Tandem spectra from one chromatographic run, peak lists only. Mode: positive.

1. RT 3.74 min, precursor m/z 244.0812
Peak m/z   I
91.026     17
103.027    38
105.043    46
107.021    8
128.038    9
131.024    21
143.063    9
153.048    17
155.051    11
168.060    41
169.066    10
170.076    100
180.060    12
198.073    24

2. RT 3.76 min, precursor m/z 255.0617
Peak m/z   I
154.043    18
155.043    4
181.056    100
182.059    12
209.053    65
210.057    8
227.065    86
228.069    10

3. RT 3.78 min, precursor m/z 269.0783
Peak m/z   I
103.026    31
105.043    37
110.045    14
121.040    35
131.025    43
132.029    15
136.038    100
141.079    19
157.077    50
165.044    19
167.040    37
185.053    40
223.069    72
251.066    19

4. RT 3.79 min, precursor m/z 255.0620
Peak m/z   I
154.044    15
155.043    4
181.057    100
182.059    12
209.054    61
210.056    10
227.066    69
228.069    10

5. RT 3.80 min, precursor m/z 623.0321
Peak m/z   I
120.055    7
129.078    7
331.944    9
393.964    15
413.972    9
415.967    9
455.984    15
475.989    16
477.988    26
478.980    6
540.005    80
541.011    10
558.015    27
623.032    100

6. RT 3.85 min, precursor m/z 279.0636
Peak m/z   I
205.059    100
206.062    12
233.055    59
234.059    8
251.067    18

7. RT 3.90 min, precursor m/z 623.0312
Peak m/z   I
120.057    5
129.077    7
331.942    7
351.951    6
393.966    14
413.968    11
415.968    11
455.983    15
475.989    15
477.988    29
540.004    83
541.006    10
558.016    23
623.033    100

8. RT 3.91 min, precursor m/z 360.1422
Peak m/z   I
84.999     53
97.000     35
127.014    87
145.027    100
156.058    36
234.101    25
235.107    28
247.095    53
248.101    25
260.106    34
270.134    32
300.147    30
316.169    92
318.186    87

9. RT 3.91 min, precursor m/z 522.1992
Peak m/z   I
84.051     10
84.999     44
86.066     17
96.999     12
109.002    10
120.056    26
127.015    42
129.077    33
145.027    100
146.030    13
163.039    57
325.103    10
519.257    13
520.253    11

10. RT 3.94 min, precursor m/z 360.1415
Peak m/z   I
84.999     100
86.067     24
97.000     37
109.001    19
127.015    67
129.078    23
145.027    73
155.054    27
156.059    19
163.040    42
168.060    23
254.139    20
270.133    30
300.150    26

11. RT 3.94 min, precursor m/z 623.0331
Peak m/z   I
331.944    9
351.950    6
353.944    5
393.964    17
413.971    13
415.963    10
455.983    11
457.981    5
475.989    16
477.988    28
540.003    78
541.006    7
558.017    26
623.032    100

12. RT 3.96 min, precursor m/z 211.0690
Peak m/z   I
115.028    4
140.026    4
167.040    19
168.048    7
169.055    91
170.059    8
185.052    6
192.051    7
193.057    83
194.060    10
211.069    100

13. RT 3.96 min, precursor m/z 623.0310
Peak m/z   I
86.067     6
120.055    7
331.945    8
351.951    8
393.963    21
413.971    12
415.969    11
455.983    14
475.989    18
477.986    30
540.004    87
541.005    8
558.015    30
623.031    100

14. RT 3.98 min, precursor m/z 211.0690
Peak m/z   I
115.028    5
140.026    4
166.044    5
167.040    17
168.046    7
169.055    100
170.058    9
185.052    6
192.050    7
193.057    88
194.060    10
211.069    80

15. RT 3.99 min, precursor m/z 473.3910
Peak m/z   I
70.034     5
112.049    3
116.044    31
158.059    14
159.062    2
245.209    2
378.293    12
379.294    3
396.305    12
397.308    3
414.315    16
415.320    4
471.375    5
473.390    100

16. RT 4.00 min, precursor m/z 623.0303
Peak m/z   I
129.077    4
331.944    8
351.952    7
393.961    12
413.971    10
415.966    8
455.983    11
457.977    5
475.990    14
477.986    25
540.003    74
541.007    9
558.013    22
623.032    100

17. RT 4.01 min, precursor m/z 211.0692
Peak m/z   I
115.028    5
166.044    6
167.040    18
168.047    8
169.055    100
170.058    9
185.051    6
192.049    6
193.057    81
194.060    10
211.069    66

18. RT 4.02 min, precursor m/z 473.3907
Peak m/z   I
70.035     3
86.067     3
112.049    4
116.045    36
129.078    3
158.059    17
378.292    11
379.296    4
396.304    15
397.309    3
414.314    16
415.318    5
471.376    8
473.390    100

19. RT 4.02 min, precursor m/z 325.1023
Peak m/z   I
84.999     61
97.000     18
105.042    13
120.056    12
127.013    20
130.045    12
145.027    16
167.041    47
168.043    13
185.052    100
187.092    14
196.038    12
197.077    14
213.049    29

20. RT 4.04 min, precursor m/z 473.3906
Peak m/z   I
70.033     6
86.067     6
112.049    4
116.045    45
129.077    4
158.059    25
378.291    12
394.288    7
396.301    10
412.299    8
414.314    17
415.317    5
471.375    43
473.389    100

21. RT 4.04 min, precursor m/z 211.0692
Peak m/z   I
115.028    5
140.026    7
154.050    4
167.039    17
168.047    8
169.055    100
170.058    10
185.056    6
192.052    6
193.057    84
194.061    9
211.069    92

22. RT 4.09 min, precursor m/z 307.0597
Peak m/z   I
183.037    5
205.058    100
206.061    13
211.032    7
233.055    48
234.057    7
261.052    62
262.056    4
263.069    10
279.063    70
280.065    11
289.050    5
307.059    5

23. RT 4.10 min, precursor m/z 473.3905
Peak m/z   I
86.068     6
116.044    40
129.078    11
140.045    7
158.060    21
159.067    7
304.254    8
378.291    11
394.290    9
396.304    7
412.300    11
414.314    6
471.375    100
473.391    52

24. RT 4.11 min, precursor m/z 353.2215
Peak m/z   I
79.024     10
84.051     10
93.043     13
117.045    10
123.055    11
129.077    10
133.077    12
143.064    10
162.070    51
174.108    26
309.153    11
335.212    13
351.205    43
353.220    100

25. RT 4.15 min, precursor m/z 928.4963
Peak m/z   I
140.994    19
145.026    22
159.007    10
163.039    33
191.161    21
205.178    14
219.122    19
231.121    13
245.138    10
321.070    16
377.313    10
423.319    100
424.323    29
493.112    19

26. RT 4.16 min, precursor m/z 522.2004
Peak m/z   I
84.050     8
84.999     53
86.066     8
91.011     7
97.000     17
99.017     8
109.000    8
120.055    18
127.014    59
129.077    12
145.027    100
146.030    10
163.039    53
325.100    9

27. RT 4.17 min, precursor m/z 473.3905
Peak m/z   I
70.032     8
84.051     7
116.045    42
129.078    17
158.059    26
184.053    23
378.293    13
394.291    9
396.302    15
412.300    12
414.313    13
415.321    9
471.375    100
473.389    83

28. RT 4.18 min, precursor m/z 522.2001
Peak m/z   I
84.998     43
91.011     6
97.001     21
109.001    9
120.055    6
127.014    46
129.077    18
145.026    100
146.033    6
156.054    5
163.038    55
164.043    8
325.104    8
519.314    5

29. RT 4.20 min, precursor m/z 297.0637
Peak m/z   I
224.031    10
225.038    6
253.035    6
254.042    5
282.040    100
283.043    14
297.064    36

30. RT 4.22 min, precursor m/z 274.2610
Peak m/z   I
70.033     3
88.046     11
102.064    5
106.059    9
212.220    1
230.232    3
256.249    22
257.254    3
274.261    100

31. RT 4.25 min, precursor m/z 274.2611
Peak m/z   I
70.033     4
84.051     3
88.046     6
98.946     4
102.064    4
103.029    3
106.060    17
107.061    3
212.216    3
230.234    4
256.252    21
257.255    5
259.077    3
274.261    100

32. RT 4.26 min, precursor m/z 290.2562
Peak m/z   I
88.046     19
118.060    8
242.233    100
243.236    14
272.245    6
290.256    43

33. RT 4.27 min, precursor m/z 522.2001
Peak m/z   I
70.034     8
84.050     9
84.999     48
91.008     10
97.001     20
109.003    9
120.056    8
127.014    41
129.077    15
136.051    7
145.027    100
146.031    7
163.039    55
325.101    7

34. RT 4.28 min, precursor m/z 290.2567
Peak m/z   I
88.046     21
109.075    4
118.060    10
242.232    100
243.234    13
272.243    6
288.278    4
290.256    30

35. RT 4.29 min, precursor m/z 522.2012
Peak m/z   I
84.998     35
86.068     6
97.001     8
110.045    5
120.056    9
127.014    30
129.078    13
145.026    100
146.030    5
163.039    56
164.041    6
166.065    5
183.127    8
325.104    9

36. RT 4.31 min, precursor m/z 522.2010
Peak m/z   I
84.999     58
86.068     8
97.000     9
109.003    7
120.053    5
127.014    37
129.079    10
136.049    5
145.026    100
146.031    13
163.039    52
164.041    6
325.105    8
365.098    7

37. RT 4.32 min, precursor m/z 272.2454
Peak m/z   I
86.031     11
100.049    23
105.048    5
109.074    5
115.027    6
118.060    6
123.091    4
133.076    4
137.074    6
161.110    6
254.234    100
255.237    18
256.246    8
272.244    8

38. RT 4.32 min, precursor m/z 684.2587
Peak m/z   I
84.998     17
127.015    46
129.077    13
136.053    10
145.027    100
163.039    97
164.042    10
325.103    43
327.179    11
333.157    12
351.206    17
353.225    17
377.224    13
622.031    28

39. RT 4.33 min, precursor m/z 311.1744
Peak m/z   I
111.018    11
125.035    4
153.032    22
181.030    5
181.103    7
191.088    15
209.100    100
210.103    10
237.097    17

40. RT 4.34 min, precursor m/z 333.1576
Peak m/z   I
105.043    9
107.059    5
110.045    6
117.044    7
121.077    5
148.091    16
154.138    8
176.086    20
203.090    5
226.238    8
261.184    5
277.092    8
289.180    11
333.156    100

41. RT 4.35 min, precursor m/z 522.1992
Peak m/z   I
84.999     38
86.067     9
97.000     13
99.015     6
109.003    6
127.015    31
128.016    6
129.078    8
140.044    7
145.027    100
146.031    6
163.038    36
164.042    7
325.103    6

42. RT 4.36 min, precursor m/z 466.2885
Peak m/z   I
84.050     6
86.067     7
104.079    28
124.974    9
129.078    12
136.053    4
184.053    100
185.058    5
463.263    5
466.285    6

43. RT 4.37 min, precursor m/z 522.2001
Peak m/z   I
84.999     25
97.001     15
99.015     6
109.000    8
127.013    38
129.078    14
145.027    100
146.031    7
163.039    56
166.067    4
325.108    6
347.088    5
365.095    7
519.325    4

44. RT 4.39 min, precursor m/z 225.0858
Peak m/z   I
167.040    8
168.048    8
169.055    63
185.051    8
205.054    5
206.067    100
207.074    82
208.076    11
225.086    71

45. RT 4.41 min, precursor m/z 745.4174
Peak m/z   I
86.067     38
201.105    49
229.101    28
245.114    51
273.110    85
274.112    11
358.203    100
359.207    18
360.207    12
386.200    58
387.203    21
437.192    14
501.230    57
502.233    11

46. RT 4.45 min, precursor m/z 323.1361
Peak m/z   I
72.998     6
84.050     5
84.999     17
103.030    5
105.006    12
107.058    6
127.014    15
128.004    4
145.027    9
196.056    4
243.086    7
304.178    5
321.224    5
323.137    100

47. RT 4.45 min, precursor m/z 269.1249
Peak m/z   I
79.024     16
91.024     7
93.042     11
105.041    7
107.059    49
109.038    8
109.073    11
110.044    7
117.043    10
119.060    7
135.057    100
136.038    57
136.062    11
163.053    23

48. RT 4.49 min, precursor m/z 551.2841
Peak m/z   I
86.066     5
120.055    36
129.076    5
183.130    5
211.126    100
212.128    9
239.124    12

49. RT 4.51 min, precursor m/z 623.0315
Peak m/z   I
289.931    6
331.944    8
351.949    7
393.961    19
413.973    10
415.967    13
455.984    14
457.978    8
475.988    18
477.986    33
540.003    84
541.002    10
558.014    24
623.031    100

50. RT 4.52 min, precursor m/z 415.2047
Peak m/z   I
107.058    10
119.060    100
120.064    14
135.057    22

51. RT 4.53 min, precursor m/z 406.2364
Peak m/z   I
175.091    9
177.107    64
178.111    8
203.088    28
205.105    100
206.108    16
231.085    6
233.101    13
235.117    14
237.132    30
263.113    15
265.130    69
266.132    11
269.161    16

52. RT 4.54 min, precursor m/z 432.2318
Peak m/z   I
107.059    23
111.017    4
119.060    100
120.063    11
129.030    6
135.056    72
136.060    7
147.043    4

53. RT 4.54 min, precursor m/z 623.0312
Peak m/z   I
211.069    10
351.952    9
393.963    20
413.969    10
415.965    11
437.188    19
455.981    17
457.978    7
475.991    14
477.985    31
540.004    83
541.006    13
558.014    19
623.031    100

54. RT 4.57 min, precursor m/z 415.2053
Peak m/z   I
107.059    10
119.060    100
120.063    11
135.056    14

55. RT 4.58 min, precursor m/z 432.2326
Peak m/z   I
107.059    27
111.017    6
116.045    12
119.060    100
120.063    10
129.030    7
135.056    62
136.060    5
158.059    6
352.276    6
370.287    10
429.363    22
430.367    8

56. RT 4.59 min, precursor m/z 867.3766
Peak m/z   I
163.041    5
325.102    7
437.189    17
453.162    100
454.165    31
455.162    15
527.158    13

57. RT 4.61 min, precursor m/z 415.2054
Peak m/z   I
91.026     4
107.058    12
119.060    100
120.063    13
135.057    21

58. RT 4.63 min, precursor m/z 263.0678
Peak m/z   I
140.026    10
167.039    100
168.043    10
185.052    64
186.055    6

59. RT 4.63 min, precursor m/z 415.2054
Peak m/z   I
91.024     5
107.058    11
119.060    100
120.063    10
135.056    18

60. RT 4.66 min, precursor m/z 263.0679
Peak m/z   I
140.026    10
167.039    100
168.042    14
185.051    60
186.055    6

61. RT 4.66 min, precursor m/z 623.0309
Peak m/z   I
290.914    5
331.946    6
351.954    6
393.960    18
413.971    13
415.968    9
455.982    15
457.973    6
475.992    15
477.985    25
540.004    87
541.010    11
558.013    26
623.032    100

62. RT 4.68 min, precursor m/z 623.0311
Peak m/z   I
331.944    15
351.950    7
393.962    17
413.970    15
415.966    14
455.981    20
457.978    6
475.990    22
477.985    34
478.981    8
540.004    90
541.007    12
558.014    30
623.032    100

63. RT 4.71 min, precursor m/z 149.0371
Peak m/z   I
77.008     27
78.012     4
95.021     27
105.007    100
106.012    8
149.038    13

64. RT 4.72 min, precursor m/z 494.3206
Peak m/z   I
86.067     6
104.080    25
124.975    7
184.054    100
185.057    5
476.307    5
494.319    13

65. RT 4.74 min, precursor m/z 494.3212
Peak m/z   I
86.066     8
104.080    22
110.007    5
124.975    6
184.054    100
231.122    7
259.120    5
263.153    7
291.148    11
311.247    4
319.143    11
323.176    6
351.171    15
494.319    10

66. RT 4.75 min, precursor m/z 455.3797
Peak m/z   I
70.034     4
112.049    5
114.028    3
116.044    36
117.046    2
129.079    3
140.044    19
158.060    18
282.268    12
378.293    13
379.297    6
396.303    30
397.306    11
455.379    100

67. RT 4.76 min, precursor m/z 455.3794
Peak m/z   I
70.033     8
95.057     4
109.075    3
112.050    5
116.044    44
117.049    3
140.043    9
158.059    21
282.265    3
378.293    15
379.292    5
396.305    38
397.307    11
455.379    100

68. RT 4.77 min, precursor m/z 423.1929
Peak m/z   I
105.006    3
110.007    12
120.054    4
123.017    6
173.040    5
177.109    4
185.053    5
205.106    7
210.072    5
219.122    7
237.111    3
251.145    4
279.145    4
423.193    100

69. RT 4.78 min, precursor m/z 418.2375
Peak m/z   I
113.033    10
119.060    14
133.041    96
134.044    27
147.094    13
175.091    45
203.089    100
204.092    19
219.121    10
231.085    21
235.117    14
249.134    13
263.113    39
277.131    31

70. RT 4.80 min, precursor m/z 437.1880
Peak m/z   I
105.042    4
109.073    4
121.074    5
140.045    12
171.095    5
189.145    6
201.108    5
280.138    5
294.168    4
353.188    5
397.191    5
435.175    6
435.300    9
437.187    100

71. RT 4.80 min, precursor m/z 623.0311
Peak m/z   I
289.930    5
290.917    5
331.942    7
353.943    6
393.964    16
413.971    12
415.963    10
455.983    16
475.989    14
477.982    26
540.003    82
541.006    8
558.014    23
623.030    100

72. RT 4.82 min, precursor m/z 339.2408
Peak m/z   I
105.043    28
106.047    12
110.045    8
119.058    9
133.074    7
147.093    8
191.068    9
204.076    11
217.081    10
218.051    8
232.080    7
245.080    16
337.226    55
339.242    100

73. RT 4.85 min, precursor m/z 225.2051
Peak m/z   I
67.022     19
69.038     7
79.024     13
81.040     42
83.055     8
93.041     7
95.057     100
96.062     7
109.074    31
123.092    16
128.963    6
155.019    6
207.051    8
211.048    7

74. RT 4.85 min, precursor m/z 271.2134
Peak m/z   I
67.022     10
69.038     6
81.040     42
83.055     10
85.036     4
93.042     6
95.057     100
96.061     6
109.075    37
123.055    15
123.092    12
207.193    5

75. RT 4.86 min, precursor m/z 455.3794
Peak m/z   I
95.058     9
114.029    8
116.045    25
120.054    8
140.044    96
141.046    11
158.060    16
199.151    14
217.070    12
245.067    9
309.162    10
396.303    38
397.308    10
455.380    100

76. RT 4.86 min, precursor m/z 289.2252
Peak m/z   I
67.022     5
69.038     4
81.040     24
83.056     14
95.057     100
96.060     9
109.075    39
121.075    4
123.092    12
124.096    4
137.110    8
207.194    5

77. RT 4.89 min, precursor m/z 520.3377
Peak m/z   I
84.998     22
86.067     6
104.079    25
109.002    5
120.055    7
127.014    21
140.043    6
145.027    51
163.038    37
184.054    100
185.057    9
337.261    7
517.297    6
520.332    21

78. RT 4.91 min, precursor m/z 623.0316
Peak m/z   I
289.931    5
331.941    5
351.952    5
393.964    14
413.974    11
415.967    9
455.984    13
457.981    4
475.989    15
477.986    22
540.004    77
541.006    9
558.014    26
623.031    100

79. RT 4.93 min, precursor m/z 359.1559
Peak m/z   I
105.042    100
106.045    9
191.067    13
204.075    14
217.084    28
218.055    21
219.064    16
232.073    21
245.081    79
246.084    14
281.118    16
295.135    12
305.120    13
323.134    36

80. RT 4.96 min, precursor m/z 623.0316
Peak m/z   I
289.932    6
331.943    6
351.953    6
353.947    4
393.963    18
413.973    10
415.965    11
455.981    17
475.987    15
477.985    27
540.002    79
541.012    7
558.012    30
623.032    100

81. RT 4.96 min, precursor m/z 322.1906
Peak m/z   I
128.038    5
129.045    7
143.063    100
144.065    6
155.064    18
157.078    34
171.062    5
171.096    10
181.082    23
183.096    7
185.113    29
199.094    58
213.110    30
241.109    13

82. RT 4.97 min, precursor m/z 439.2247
Peak m/z   I
84.051     3
107.056    4
116.042    4
135.094    4
138.041    5
140.044    13
141.045    3
175.089    4
185.118    3
207.085    3
437.188    27
437.264    4
437.320    7
439.224    100

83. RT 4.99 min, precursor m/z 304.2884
Peak m/z   I
91.025     98
92.029     5
143.062    25
157.079    30
171.061    5
185.113    15
212.220    100
213.110    13
213.224    12
241.107    4
304.288    77

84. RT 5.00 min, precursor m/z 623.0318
Peak m/z   I
331.941    7
351.954    10
393.963    12
413.970    9
415.969    11
420.306    6
455.978    14
457.984    4
475.987    23
477.984    31
540.004    88
541.004    9
558.016    23
623.031    100

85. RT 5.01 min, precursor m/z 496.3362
Peak m/z   I
104.079    22
124.974    6
184.054    100
185.057    6
313.263    5
478.323    5
496.335    12

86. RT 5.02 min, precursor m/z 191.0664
Peak m/z   I
152.040    7
165.048    35
189.051    95
191.067    100

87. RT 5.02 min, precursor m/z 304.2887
Peak m/z   I
91.025     100
92.029     6
105.042    9
129.045    6
142.057    7
143.062    39
144.064    8
155.063    7
157.078    54
158.082    8
212.220    87
213.110    18
213.222    12
304.288    97

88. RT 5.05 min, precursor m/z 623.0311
Peak m/z   I
289.932    8
331.944    11
351.949    9
393.963    17
413.971    13
415.965    16
455.982    15
457.979    6
475.990    20
477.984    31
540.005    83
541.005    9
558.014    22
623.031    100

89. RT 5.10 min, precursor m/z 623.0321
Peak m/z   I
331.943    8
351.952    6
393.965    12
413.974    10
415.967    12
455.984    13
457.982    7
475.989    17
477.986    38
540.002    77
541.008    9
558.015    33
559.017    5
623.032    100

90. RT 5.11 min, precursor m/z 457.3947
Peak m/z   I
70.034     4
116.045    36
140.044    9
149.109    4
158.057    14
184.959    6
281.237    6
380.309    20
381.310    5
396.301    8
398.318    38
399.328    4
455.378    29
457.394    100

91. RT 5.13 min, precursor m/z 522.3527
Peak m/z   I
84.999     20
86.067     10
97.000     6
104.080    17
124.973    5
127.012    9
140.044    9
145.026    35
163.039    18
184.054    100
185.058    11
245.112    9
258.098    6
522.357    11

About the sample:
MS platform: impact HD
Extract: 50% methanol in water
Medium: ISP2 agar
Run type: medium control
Method: C18 reversed phase, positive ESI, Q-TOF (impact HD)
Study: Amycolatopsis sp AA4 - small dataset
